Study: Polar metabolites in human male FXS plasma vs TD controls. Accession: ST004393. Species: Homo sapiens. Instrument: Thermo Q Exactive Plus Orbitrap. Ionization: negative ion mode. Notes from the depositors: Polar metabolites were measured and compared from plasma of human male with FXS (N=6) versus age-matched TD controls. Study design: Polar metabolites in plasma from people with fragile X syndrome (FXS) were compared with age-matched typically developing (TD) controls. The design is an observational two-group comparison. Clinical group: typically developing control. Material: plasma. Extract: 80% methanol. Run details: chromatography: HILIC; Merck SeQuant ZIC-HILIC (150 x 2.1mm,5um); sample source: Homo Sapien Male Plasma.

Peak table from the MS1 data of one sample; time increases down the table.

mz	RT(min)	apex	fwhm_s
344.039	6.75	1.2e5	14
126.027	6.75	9.2e4	21
181.051	6.75	8.2e4	9
107.049	6.75	7.8e4	24
87.007	6.77	6.3e5	9
186.086	6.77	5.7e5	14
406.903	6.77	3.4e5	57
202.048	6.77	3.4e5	17
187.108	6.77	3.0e5	14
432.010	6.77	2.3e5	14
154.061	6.77	2.3e5	54
201.077	6.77	2.2e5	13
196.062	6.77	2.0e5	13
402.010	6.77	1.9e5	14
123.019	6.77	1.9e5	13
94.003	6.77	1.8e5	7
139.050	6.77	1.8e5	6
114.018	6.77	1.8e5	9
146.054	6.77	1.4e5	11
169.074	6.77	1.4e5	13
360.052	6.77	1.3e5	9
94.991	6.77	1.2e5	21
185.046	6.77	1.2e5	16
150.055	6.77	1.1e5	21
191.093	6.77	1.1e5	14
134.060	6.77	1.0e5	14
162.030	6.77	9.4e4	7
405.105	6.77	7.9e4	14
136.014	6.77	7.1e4	6
383.123	6.78	5.3e5	12
420.021	6.78	4.0e5	15
359.145	6.78	3.0e5	14
413.999	6.78	1.8e5	16
177.040	6.80	7.1e5	20
150.022	6.80	4.2e5	20
371.134	6.80	4.0e5	14
163.039	6.80	2.2e5	14
391.155	6.80	1.9e5	15
103.998	6.80	1.2e5	104
150.048	6.80	1.1e5	16
196.028	6.80	8.3e4	13
447.164	6.80	8.2e4	13
379.166	6.80	7.5e4	20
510.195	6.80	1.6e5	13
323.989	6.80	9.8e4	18
522.183	6.80	7.0e4	13
151.060	6.82	7.0e5	13
165.040	6.82	5.7e5	17
193.090	6.82	1.5e5	24
435.175	6.82	1.4e5	15
421.021	6.82	1.0e5	14
242.041	6.82	7.9e4	19
165.066	6.82	7.3e4	27
232.028	6.84	5.9e5	15
135.044	6.84	3.1e5	30
208.070	6.84	1.0e5	13
172.949	6.84	9.6e4	19
170.996	6.87	7.3e5	101
189.040	6.89	9.4e4	20
172.965	6.89	8.3e4	7
269.063	6.90	8.3e4	15
156.943	6.91	4.2e5	77
145.061	6.91	3.7e5	16
133.051	6.91	3.4e5	13
133.991	6.91	9.4e4	23
178.061	6.91	7.2e4	6
94.971	6.91	7.2e4	6
155.946	6.94	5.6e5	78
233.924	6.94	4.7e5	76
121.028	6.94	2.6e5	87
138.030	6.94	7.8e4	11
168.049	6.94	7.2e4	11
294.889	6.96	1.8e5	11
141.066	6.96	1.2e5	21
217.083	6.96	1.1e5	20
215.093	6.96	8.5e4	16
277.087	6.97	8.0e4	11
137.986	6.99	1.1e5	31
215.056	6.99	9.6e4	30
146.045	6.99	8.5e4	13
78.973	6.99	8.4e4	50
195.905	6.99	7.7e4	24
94.982	7.01	1.6e5	18
126.055	7.01	8.0e4	41
156.951	7.01	7.7e4	14
114.018	7.03	3.6e5	16
134.071	7.03	1.1e5	14
217.072	7.03	1.0e5	7
148.990	7.03	8.9e4	9
133.051	7.06	4.2e5	7
167.011	7.06	3.0e5	18
174.067	7.06	1.2e5	16
89.013	7.06	1.1e5	16
165.077	7.06	1.1e5	16
158.071	7.06	9.6e4	10
199.061	7.06	8.4e4	13
121.040	7.08	5.1e5	9
386.973	7.08	1.6e5	13
144.029	7.08	1.2e5	10
185.111	7.08	1.2e5	121
